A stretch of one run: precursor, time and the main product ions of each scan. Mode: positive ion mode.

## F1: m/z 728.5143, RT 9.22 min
99.085  34 | 108.091  36 | 117.096  100 | 157.108  29 | 175.137  57 | 233.176  32 | 389.255  45 | 447.292  53 | 505.337  43 | 563.376  38

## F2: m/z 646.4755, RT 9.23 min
89.065  33 | 99.084  47 | 108.093  42 | 115.078  30 | 117.096  100 | 133.089  51 | 175.135  62 | 447.293  41 | 505.332  45 | 563.371  30

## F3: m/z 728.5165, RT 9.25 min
87.049  36 | 117.096  100 | 175.136  62 | 233.178  38 | 389.253  41 | 447.291  51 | 505.331  46 | 563.378  45 | 621.417  43 | 679.457  36

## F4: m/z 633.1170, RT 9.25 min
99.087  41 | 108.092  36 | 117.096  100 | 133.091  34 | 157.127  31 | 175.135  78 | 389.253  30 | 447.292  32 | 563.378  32 | 621.420  31

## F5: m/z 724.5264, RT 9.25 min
87.049  26 | 99.086  27 | 115.080  31 | 117.096  100 | 133.090  23 | 157.127  26 | 175.136  81 | 233.176  27 | 447.293  41 | 505.336  34

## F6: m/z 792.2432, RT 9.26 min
99.087  54 | 108.092  32 | 115.081  47 | 117.096  100 | 157.127  45 | 175.137  98 | 186.128  34 | 233.179  65 | 477.305  32 | 709.479  35

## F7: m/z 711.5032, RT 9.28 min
87.050  64 | 89.064  54 | 99.085  59 | 115.080  52 | 117.096  98 | 133.091  92 | 157.126  43 | 175.137  100 | 177.116  57 | 233.177  43

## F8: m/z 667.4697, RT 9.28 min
87.049  100 | 117.096  37 | 175.138  31 | 233.180  29 | 389.254  25 | 447.272  18 | 664.103  53 | 664.438  93 | 664.780  39 | 665.112  18

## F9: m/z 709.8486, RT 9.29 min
115.081  31 | 117.095  100 | 133.089  53 | 175.137  43 | 177.117  33 | 233.177  52 | 469.291  30 | 706.970  36 | 707.226  47 | 707.467  61

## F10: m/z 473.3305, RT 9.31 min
249.070  24 | 305.132  46 | 306.134  11 | 361.195  100 | 362.199  24 | 417.256  23 | 471.334  10

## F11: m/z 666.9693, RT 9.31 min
87.049  100 | 99.086  33 | 108.091  25 | 117.095  42 | 157.128  26 | 175.138  38 | 233.178  27 | 664.105  39 | 664.440  63 | 664.775  29

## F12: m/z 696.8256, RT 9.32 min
87.049  25 | 99.085  41 | 117.096  100 | 133.092  78 | 157.127  37 | 175.136  52 | 177.116  33 | 363.204  27 | 405.248  29 | 449.265  22

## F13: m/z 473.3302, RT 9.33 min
249.071  20 | 250.071  5 | 305.133  45 | 306.139  9 | 361.194  100 | 362.201  27 | 417.257  18 | 418.258  4 | 471.335  16

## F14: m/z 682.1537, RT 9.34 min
87.049  40 | 99.086  71 | 117.096  87 | 133.091  55 | 157.127  62 | 175.137  100 | 177.116  39 | 233.181  53 | 477.305  43 | 679.454  46

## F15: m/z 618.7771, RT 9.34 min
117.094  83 | 157.128  57 | 175.137  64 | 389.251  100 | 421.245  66 | 447.295  92 | 505.339  84 | 537.329  60 | 540.005  88 | 615.401  95

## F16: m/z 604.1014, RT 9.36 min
115.080  51 | 117.095  73 | 175.136  63 | 233.176  45 | 331.210  51 | 389.255  91 | 435.258  41 | 447.292  59 | 505.330  100 | 563.377  57

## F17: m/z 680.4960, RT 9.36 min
108.091  26 | 115.080  30 | 117.095  100 | 133.090  56 | 157.125  40 | 175.136  54 | 177.116  34 | 233.175  26 | 677.403  29 | 678.422  29

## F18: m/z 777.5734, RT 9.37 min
99.085  48 | 108.091  57 | 117.096  100 | 157.124  62 | 175.137  93 | 186.128  48 | 233.178  65 | 447.298  60 | 549.356  45 | 737.502  48

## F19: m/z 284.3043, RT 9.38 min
69.076  38 | 70.071  23 | 83.092  24 | 84.087  95 | 97.106  26 | 98.103  27 | 266.286  100

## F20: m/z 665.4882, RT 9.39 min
87.049  64 | 89.067  52 | 99.085  57 | 115.080  58 | 117.096  74 | 133.089  49 | 157.126  61 | 175.138  100 | 447.291  72 | 505.334  48

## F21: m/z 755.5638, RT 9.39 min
99.085  45 | 117.095  100 | 157.128  44 | 175.137  90 | 233.181  61 | 389.252  43 | 447.292  54 | 505.333  60 | 563.379  44 | 621.422  42

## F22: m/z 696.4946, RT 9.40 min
87.048  75 | 99.086  34 | 117.095  65 | 133.091  37 | 175.136  41 | 447.290  37 | 505.338  38 | 692.782  39 | 693.120  100 | 693.456  88

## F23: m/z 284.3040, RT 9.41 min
70.070  22 | 81.075  24 | 83.090  59 | 84.088  79 | 98.102  39 | 111.120  20 | 266.288  100

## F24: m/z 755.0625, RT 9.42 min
117.095  100 | 157.126  30 | 175.138  69 | 233.177  31 | 389.251  34 | 447.295  46 | 505.336  39 | 563.376  36 | 621.418  38 | 737.500  31

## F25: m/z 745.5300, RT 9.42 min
117.095  100 | 157.125  47 | 175.137  69 | 233.177  54 | 409.267  57 | 438.290  45 | 447.293  58 | 467.310  53 | 525.350  49 | 737.508  50

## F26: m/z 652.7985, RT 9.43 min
89.067  39 | 99.086  42 | 115.080  40 | 117.096  98 | 175.137  100 | 389.254  40 | 447.290  49 | 505.335  43 | 563.376  43 | 621.414  51

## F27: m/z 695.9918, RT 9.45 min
87.050  100 | 117.096  63 | 133.090  27 | 157.127  31 | 175.137  42 | 203.131  27 | 692.783  47 | 693.115  49 | 693.457  56 | 693.791  35

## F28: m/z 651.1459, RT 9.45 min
117.095  84 | 175.137  65 | 389.250  50 | 447.292  77 | 505.336  55 | 648.437  89 | 648.688  100 | 648.754  55 | 648.940  60 | 649.095  82

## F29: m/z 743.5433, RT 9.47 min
117.096  100 | 157.126  49 | 175.138  92 | 389.253  60 | 438.291  50 | 505.335  55 | 563.380  49 | 621.418  64 | 679.464  57 | 737.502  54

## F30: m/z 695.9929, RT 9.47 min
87.049  100 | 99.085  25 | 117.096  80 | 157.127  34 | 175.137  48 | 233.179  24 | 692.788  63 | 693.117  79 | 693.453  53 | 693.785  28

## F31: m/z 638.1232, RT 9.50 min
87.050  39 | 117.095  93 | 157.125  45 | 175.138  100 | 233.179  45 | 389.256  69 | 447.292  95 | 505.340  77 | 563.379  59 | 621.416  42

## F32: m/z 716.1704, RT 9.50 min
99.084  59 | 115.080  57 | 117.095  100 | 133.092  66 | 157.127  89 | 175.137  79 | 177.117  62 | 233.178  71 | 712.464  46 | 712.801  43

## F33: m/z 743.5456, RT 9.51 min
117.096  100 | 175.136  70 | 380.246  43 | 447.292  55 | 505.335  58 | 621.422  52 | 679.458  44 | 737.504  43 | 741.487  60 | 741.815  82

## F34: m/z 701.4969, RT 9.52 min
87.051  23 | 99.085  22 | 117.095  58 | 133.090  38 | 157.127  32 | 175.138  37 | 233.177  22 | 698.456  100 | 698.950  60 | 699.462  28

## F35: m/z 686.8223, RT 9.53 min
87.050  54 | 99.085  59 | 117.096  100 | 133.091  56 | 157.129  44 | 175.138  76 | 177.117  36 | 683.447  37 | 684.965  47 | 685.216  56

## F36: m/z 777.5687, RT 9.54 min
99.086  29 | 115.079  34 | 117.096  100 | 157.127  38 | 175.137  84 | 233.178  39 | 389.252  26 | 433.278  26 | 447.293  29 | 505.336  26

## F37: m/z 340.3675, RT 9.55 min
88.081  100 | 89.084  11

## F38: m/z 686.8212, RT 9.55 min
87.049  28 | 115.079  40 | 117.096  100 | 133.091  60 | 175.136  81 | 233.177  38 | 389.252  28 | 505.331  33 | 684.960  66 | 685.212  87

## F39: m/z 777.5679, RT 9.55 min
99.085  41 | 115.079  27 | 117.096  100 | 157.126  44 | 175.138  80 | 233.178  51 | 447.295  40 | 505.334  29 | 621.418  37 | 679.460  30

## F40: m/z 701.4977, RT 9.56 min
223.067  45 | 225.047  17 | 285.013  22 | 299.065  52 | 355.072  100 | 356.072  30 | 357.070  16 | 359.031  42 | 371.104  28 | 429.091  29

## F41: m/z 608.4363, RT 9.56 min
117.095  99 | 175.137  62 | 313.198  47 | 389.253  50 | 391.234  38 | 447.294  100 | 505.333  70 | 563.380  83 | 565.359  40 | 605.407  45

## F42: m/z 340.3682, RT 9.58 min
88.080  100

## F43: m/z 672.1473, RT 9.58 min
87.049  43 | 115.079  41 | 117.096  100 | 133.089  50 | 157.127  44 | 175.136  87 | 233.180  46 | 637.417  40 | 669.435  79 | 670.438  52

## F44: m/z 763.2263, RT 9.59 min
117.096  100 | 157.126  41 | 175.137  66 | 233.177  38 | 409.267  39 | 447.293  47 | 496.335  38 | 505.336  39 | 679.462  39 | 737.501  42

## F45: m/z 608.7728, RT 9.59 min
117.096  100 | 175.138  54 | 389.249  63 | 391.233  48 | 447.296  67 | 505.336  69 | 507.314  51 | 563.376  62 | 565.359  43 | 605.403  61

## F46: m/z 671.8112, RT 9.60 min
117.096  100 | 157.125  38 | 175.137  53 | 233.177  39 | 389.252  38 | 447.291  43 | 505.332  50 | 621.416  38 | 668.438  41 | 669.429  45

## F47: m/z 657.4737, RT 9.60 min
99.084  57 | 115.080  47 | 117.096  100 | 133.089  44 | 157.127  54 | 175.137  60 | 389.252  38 | 410.266  44 | 447.296  54 | 637.412  38

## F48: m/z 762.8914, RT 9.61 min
115.080  39 | 117.095  92 | 175.137  100 | 233.177  47 | 438.292  38 | 447.296  43 | 505.337  48 | 563.377  39 | 679.459  48 | 737.505  44

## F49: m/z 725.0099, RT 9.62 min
87.050  100 | 115.079  30 | 117.095  75 | 175.138  53 | 233.177  42 | 673.447  30 | 673.785  46 | 722.141  95 | 722.478  95 | 722.816  57

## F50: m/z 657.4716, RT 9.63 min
87.050  39 | 99.086  62 | 117.096  100 | 133.091  71 | 175.139  65 | 389.255  40 | 425.263  41 | 447.299  46 | 505.336  53 | 653.417  40

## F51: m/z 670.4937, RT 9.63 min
117.096  81 | 175.138  82 | 389.254  50 | 447.293  85 | 505.333  79 | 563.371  53 | 621.416  49 | 668.103  89 | 668.439  100 | 668.777  74

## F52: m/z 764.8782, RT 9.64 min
117.096  83 | 157.126  55 | 175.136  100 | 233.180  57 | 438.291  66 | 467.313  66 | 496.333  56 | 505.339  57 | 563.375  55 | 679.464  57

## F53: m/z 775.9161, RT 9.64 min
117.096  100 | 157.126  53 | 175.138  71 | 233.178  50 | 389.255  44 | 438.289  57 | 467.311  45 | 489.322  44 | 679.461  43 | 737.504  45

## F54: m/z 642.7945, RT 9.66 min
99.086  44 | 117.096  100 | 157.127  39 | 175.136  53 | 389.253  46 | 447.294  58 | 505.335  50 | 621.415  42 | 639.423  52 | 640.913  40

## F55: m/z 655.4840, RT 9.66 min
117.096  100 | 175.138  65 | 233.176  31 | 389.255  47 | 447.293  62 | 505.334  63 | 563.381  40 | 621.418  43 | 653.419  60 | 653.768  51

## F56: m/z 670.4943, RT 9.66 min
117.096  83 | 175.137  62 | 389.252  32 | 447.289  41 | 505.339  46 | 563.378  37 | 621.411  32 | 668.106  93 | 668.440  100 | 668.772  66

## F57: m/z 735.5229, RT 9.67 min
115.080  36 | 117.096  100 | 133.090  49 | 157.129  34 | 175.138  65 | 177.119  37 | 233.179  44 | 621.421  34 | 696.222  32 | 732.491  34

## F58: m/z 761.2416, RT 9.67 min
117.096  100 | 157.127  60 | 175.138  87 | 409.269  56 | 438.291  59 | 447.295  62 | 496.332  70 | 505.336  63 | 621.419  58 | 737.499  70

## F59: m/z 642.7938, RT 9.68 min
115.079  45 | 117.095  100 | 157.128  57 | 175.136  59 | 233.179  43 | 389.255  78 | 447.294  89 | 505.337  69 | 563.380  60 | 609.385  53

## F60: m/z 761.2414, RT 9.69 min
117.095  80 | 175.137  100 | 409.270  48 | 438.289  60 | 447.292  55 | 467.313  60 | 496.331  52 | 505.335  55 | 621.421  48 | 737.504  57

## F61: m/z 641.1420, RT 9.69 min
117.096  87 | 175.136  79 | 233.178  63 | 389.254  80 | 447.296  93 | 505.336  71 | 563.378  56 | 637.681  100 | 637.931  99 | 638.177  86

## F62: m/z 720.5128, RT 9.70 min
87.049  32 | 99.085  46 | 115.079  35 | 117.096  100 | 133.090  47 | 175.137  74 | 177.117  31 | 717.137  28 | 717.472  40 | 718.234  30

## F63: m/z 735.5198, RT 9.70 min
87.051  43 | 99.085  48 | 117.096  100 | 133.091  51 | 157.126  56 | 175.139  85 | 447.292  53 | 731.813  61 | 732.148  82 | 732.484  56

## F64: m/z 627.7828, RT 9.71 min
99.084  47 | 117.095  100 | 175.136  64 | 177.117  48 | 389.251  79 | 447.292  85 | 505.333  62 | 507.314  48 | 563.379  58 | 621.418  60

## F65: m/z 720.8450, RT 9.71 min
115.080  51 | 117.096  100 | 133.091  47 | 157.126  47 | 175.136  49 | 233.178  42 | 389.252  36 | 717.473  43 | 717.808  37 | 718.227  53

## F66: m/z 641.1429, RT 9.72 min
117.096  55 | 175.138  42 | 447.294  48 | 505.335  46 | 637.681  100 | 637.928  53 | 638.181  45 | 638.755  77 | 639.088  46 | 639.423  59

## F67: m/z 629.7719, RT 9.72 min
117.095  84 | 175.138  53 | 389.249  90 | 447.292  91 | 505.333  71 | 563.375  64 | 621.419  63 | 626.421  52 | 626.674  100 | 626.924  59

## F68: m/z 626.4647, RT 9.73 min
99.086  51 | 117.095  100 | 175.137  60 | 389.254  50 | 447.293  68 | 505.332  63 | 563.374  60 | 621.421  59 | 623.396  47 | 624.414  63

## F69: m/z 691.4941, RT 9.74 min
87.049  43 | 89.064  33 | 99.086  52 | 115.079  36 | 117.095  98 | 133.090  54 | 157.125  38 | 175.135  100 | 233.179  60 | 447.290  44

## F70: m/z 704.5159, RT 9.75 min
117.096  100 | 133.091  41 | 157.126  42 | 175.136  72 | 233.180  42 | 447.294  63 | 563.377  46 | 702.129  73 | 702.459  64 | 702.795  60

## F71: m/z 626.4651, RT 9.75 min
117.095  100 | 175.138  63 | 389.249  67 | 447.296  87 | 505.333  65 | 563.382  55 | 621.422  42 | 623.402  44 | 624.078  60 | 624.414  93

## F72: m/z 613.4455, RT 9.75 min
87.049  41 | 117.095  54 | 175.138  43 | 389.254  78 | 405.248  48 | 447.296  100 | 505.339  50 | 563.378  70 | 579.369  43 | 611.389  77

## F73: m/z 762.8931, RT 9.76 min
117.096  100 | 175.137  74 | 409.271  52 | 438.292  55 | 447.295  60 | 505.337  52 | 563.377  51 | 621.417  49 | 679.461  51 | 737.500  58

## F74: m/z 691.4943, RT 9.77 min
87.051  37 | 99.085  48 | 115.081  52 | 117.096  100 | 157.127  39 | 175.137  61 | 233.178  39 | 447.292  39 | 505.330  33 | 679.462  39

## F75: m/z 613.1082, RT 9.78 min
117.095  85 | 157.127  53 | 175.136  55 | 389.251  62 | 405.247  73 | 409.270  45 | 447.295  100 | 505.334  57 | 563.378  54 | 611.388  52

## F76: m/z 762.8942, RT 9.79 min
117.096  100 | 175.137  70 | 389.254  51 | 447.295  72 | 467.310  61 | 505.335  58 | 563.378  55 | 621.418  53 | 679.461  53 | 737.503  58

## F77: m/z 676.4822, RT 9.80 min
99.086  31 | 115.081  35 | 117.096  80 | 157.127  43 | 175.137  53 | 233.178  38 | 673.957  75 | 674.207  100 | 674.455  89 | 674.708  39

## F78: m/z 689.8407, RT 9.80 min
117.096  100 | 157.126  42 | 175.135  73 | 233.178  45 | 389.253  55 | 447.292  57 | 505.333  52 | 563.378  45 | 687.454  78 | 687.786  85

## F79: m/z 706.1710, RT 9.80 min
99.088  39 | 117.095  100 | 175.137  68 | 389.249  43 | 447.294  62 | 505.334  56 | 621.417  58 | 679.465  41 | 702.797  55 | 703.133  62

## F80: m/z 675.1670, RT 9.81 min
99.085  59 | 117.096  100 | 133.089  58 | 157.127  57 | 175.136  86 | 389.255  44 | 447.293  76 | 505.336  50 | 563.375  58 | 621.416  45

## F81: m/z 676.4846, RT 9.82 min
115.080  37 | 117.096  63 | 157.127  46 | 175.136  68 | 447.294  40 | 563.375  46 | 673.957  64 | 674.204  100 | 674.458  74 | 674.708  39

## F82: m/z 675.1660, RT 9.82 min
117.095  100 | 133.089  39 | 157.126  37 | 175.137  65 | 233.179  50 | 389.254  42 | 447.296  49 | 505.332  47 | 673.113  38 | 673.448  54

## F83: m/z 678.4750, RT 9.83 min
117.095  100 | 175.137  56 | 389.251  58 | 447.292  57 | 505.335  50 | 563.375  55 | 621.418  55 | 675.449  81 | 675.949  73 | 676.453  43

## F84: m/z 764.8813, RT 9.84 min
117.096  100 | 409.270  71 | 438.291  79 | 447.295  77 | 467.310  94 | 496.334  77 | 505.339  65 | 525.353  78 | 679.462  72 | 737.504  74

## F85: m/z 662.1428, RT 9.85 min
87.050  41 | 115.080  45 | 117.095  100 | 157.127  42 | 175.137  100 | 389.252  33 | 435.256  34 | 447.294  70 | 505.337  41 | 621.418  40

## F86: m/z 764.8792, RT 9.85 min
117.096  100 | 175.137  70 | 389.253  68 | 409.269  85 | 438.291  89 | 447.295  79 | 467.311  84 | 496.334  91 | 525.352  71 | 737.503  75

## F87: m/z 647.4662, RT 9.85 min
115.081  64 | 117.096  100 | 157.126  37 | 175.137  55 | 233.179  36 | 447.294  35 | 505.334  68 | 563.379  33 | 623.408  33 | 644.425  39

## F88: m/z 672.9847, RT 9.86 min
117.096  100 | 157.128  43 | 175.137  50 | 186.128  34 | 233.179  46 | 389.254  43 | 447.294  40 | 505.335  43 | 563.375  40 | 621.419  27

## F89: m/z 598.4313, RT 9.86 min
117.096  68 | 133.091  82 | 172.112  67 | 361.224  73 | 389.250  82 | 424.279  77 | 447.297  100 | 482.312  71 | 505.332  94 | 563.370  83

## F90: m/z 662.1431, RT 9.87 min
117.096  100 | 157.126  58 | 175.138  86 | 233.179  41 | 389.256  55 | 447.294  72 | 505.335  58 | 563.377  60 | 609.386  40 | 621.419  60

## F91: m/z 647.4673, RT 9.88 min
87.050  43 | 115.079  44 | 117.095  100 | 133.090  48 | 157.126  44 | 175.137  84 | 447.295  59 | 505.336  58 | 563.378  61 | 623.403  45

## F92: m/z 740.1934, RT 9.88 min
87.049  57 | 99.085  41 | 117.095  100 | 133.092  54 | 157.127  59 | 175.137  94 | 177.116  38 | 233.179  46 | 736.493  39 | 737.504  59

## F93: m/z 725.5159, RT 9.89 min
87.050  63 | 99.086  53 | 115.080  46 | 117.096  100 | 133.091  61 | 157.125  54 | 175.136  86 | 233.179  52 | 477.299  46 | 722.475  74

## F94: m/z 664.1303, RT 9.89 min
117.096  100 | 175.137  64 | 389.253  54 | 403.255  49 | 432.275  49 | 447.296  66 | 490.315  55 | 505.336  72 | 563.377  67 | 621.419  75

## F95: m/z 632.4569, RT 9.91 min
117.096  100 | 133.090  37 | 157.127  42 | 175.136  62 | 389.250  48 | 438.288  41 | 447.293  57 | 505.337  44 | 563.376  56 | 621.416  45

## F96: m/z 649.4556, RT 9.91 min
117.096  100 | 175.136  79 | 389.255  95 | 439.279  48 | 447.298  98 | 449.275  58 | 468.301  52 | 505.335  95 | 563.378  76 | 621.417  54

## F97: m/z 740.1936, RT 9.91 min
117.096  100 | 133.090  27 | 157.128  31 | 175.138  51 | 233.178  37 | 447.294  42 | 505.334  32 | 736.482  48 | 736.820  47 | 737.499  33

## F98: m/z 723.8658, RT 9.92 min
99.085  41 | 117.097  85 | 133.091  37 | 157.125  37 | 175.138  77 | 233.176  39 | 721.479  74 | 721.810  100 | 721.986  55 | 722.144  56

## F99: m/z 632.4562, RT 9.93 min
99.086  51 | 117.095  91 | 175.137  75 | 313.199  52 | 389.254  93 | 405.248  68 | 447.295  91 | 505.337  100 | 563.376  74 | 621.422  73

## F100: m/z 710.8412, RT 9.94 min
99.085  47 | 115.080  40 | 117.096  100 | 133.091  84 | 157.128  65 | 175.137  80 | 233.178  45 | 447.292  43 | 707.473  70 | 707.802  43

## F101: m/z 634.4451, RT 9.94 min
117.095  58 | 133.091  39 | 175.137  60 | 389.256  69 | 417.270  37 | 446.287  41 | 447.294  100 | 505.336  54 | 563.379  54 | 621.417  52

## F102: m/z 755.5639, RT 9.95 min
108.091  47 | 117.096  100 | 175.138  82 | 233.178  59 | 389.254  50 | 447.294  72 | 505.336  57 | 563.378  55 | 621.421  55 | 737.506  45

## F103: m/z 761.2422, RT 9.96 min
117.096  91 | 175.136  83 | 389.253  73 | 409.269  81 | 438.290  100 | 447.294  90 | 467.313  95 | 496.332  100 | 679.461  81 | 737.505  84

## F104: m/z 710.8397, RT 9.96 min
99.086  48 | 117.096  100 | 133.091  49 | 175.137  88 | 233.178  56 | 389.251  52 | 447.293  64 | 505.333  40 | 563.373  38 | 707.472  76

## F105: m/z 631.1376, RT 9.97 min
117.095  68 | 175.137  80 | 186.129  47 | 389.253  82 | 447.297  100 | 475.309  46 | 505.338  76 | 563.380  66 | 579.369  53 | 621.419  57

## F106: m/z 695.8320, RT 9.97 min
87.050  48 | 99.086  47 | 115.081  58 | 117.095  96 | 133.090  51 | 175.137  100 | 233.179  55 | 447.295  43 | 679.458  46 | 692.800  43

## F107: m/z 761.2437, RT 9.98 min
117.096  100 | 175.137  79 | 438.291  83 | 447.295  72 | 467.311  98 | 496.331  68 | 505.336  67 | 563.378  69 | 679.462  68 | 737.504  76

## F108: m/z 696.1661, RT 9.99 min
99.087  47 | 115.081  63 | 117.096  100 | 157.126  60 | 175.138  91 | 389.253  53 | 447.296  39 | 505.336  53 | 563.379  53 | 679.456  48

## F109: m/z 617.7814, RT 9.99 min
117.095  87 | 175.137  45 | 389.253  93 | 447.293  100 | 453.295  45 | 477.304  51 | 505.337  86 | 563.377  51 | 593.390  52 | 615.668  55

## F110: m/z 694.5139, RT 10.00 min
87.049  35 | 115.080  36 | 117.096  100 | 157.127  37 | 175.137  44 | 233.179  40 | 389.251  38 | 447.293  54 | 505.336  35 | 621.419  41

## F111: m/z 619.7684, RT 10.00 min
117.095  100 | 389.251  78 | 395.255  61 | 419.266  71 | 447.297  80 | 477.304  83 | 505.335  77 | 535.346  63 | 563.382  62 | 593.390  59

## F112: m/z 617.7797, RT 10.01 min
117.096  100 | 175.138  61 | 389.253  59 | 419.264  49 | 447.296  72 | 477.303  49 | 505.335  68 | 563.382  71 | 615.419  54 | 615.673  61

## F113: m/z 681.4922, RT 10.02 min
87.049  37 | 99.085  51 | 117.096  100 | 157.127  57 | 175.137  90 | 409.270  47 | 447.293  39 | 505.334  40 | 563.371  38 | 679.456  75

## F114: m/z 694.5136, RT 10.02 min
117.096  100 | 175.137  95 | 233.177  44 | 389.254  54 | 447.295  56 | 505.332  49 | 679.464  64 | 692.126  55 | 692.459  82 | 692.795  48

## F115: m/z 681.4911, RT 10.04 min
115.080  38 | 117.095  100 | 133.091  37 | 175.137  70 | 389.251  45 | 447.294  48 | 505.338  63 | 563.377  48 | 621.417  50 | 679.456  64

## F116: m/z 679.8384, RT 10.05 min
117.096  100 | 175.137  86 | 233.178  42 | 389.250  57 | 447.294  66 | 505.335  42 | 563.379  42 | 621.414  41 | 677.448  66 | 677.784  41

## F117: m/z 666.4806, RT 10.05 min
99.085  22 | 117.095  56 | 175.137  41 | 389.255  21 | 447.295  22 | 662.948  50 | 663.194  60 | 663.450  100 | 663.704  33 | 663.952  24

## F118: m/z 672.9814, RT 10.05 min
115.080  40 | 117.096  100 | 157.126  41 | 175.138  61 | 233.178  38 | 389.254  43 | 438.293  38 | 447.295  53 | 496.334  40 | 669.449  48

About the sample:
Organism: Mus musculus
Acquired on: impact
Preparation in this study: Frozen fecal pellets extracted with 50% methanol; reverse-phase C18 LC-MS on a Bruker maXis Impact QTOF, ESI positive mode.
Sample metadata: time: day 3 post-infection; extract: 50% methanol; health: Chagas disease (infected); latitude and longitude as deposited: 32.84 N, 117.26 W; treatment: Trypanosoma cruzi infection (CL+Luc); method: LC-MS C18 positive ESI, maXis Impact; material: feces; infection phase: post
Tags: Chagas, fecal, Trypanosoma cruzi
Accession: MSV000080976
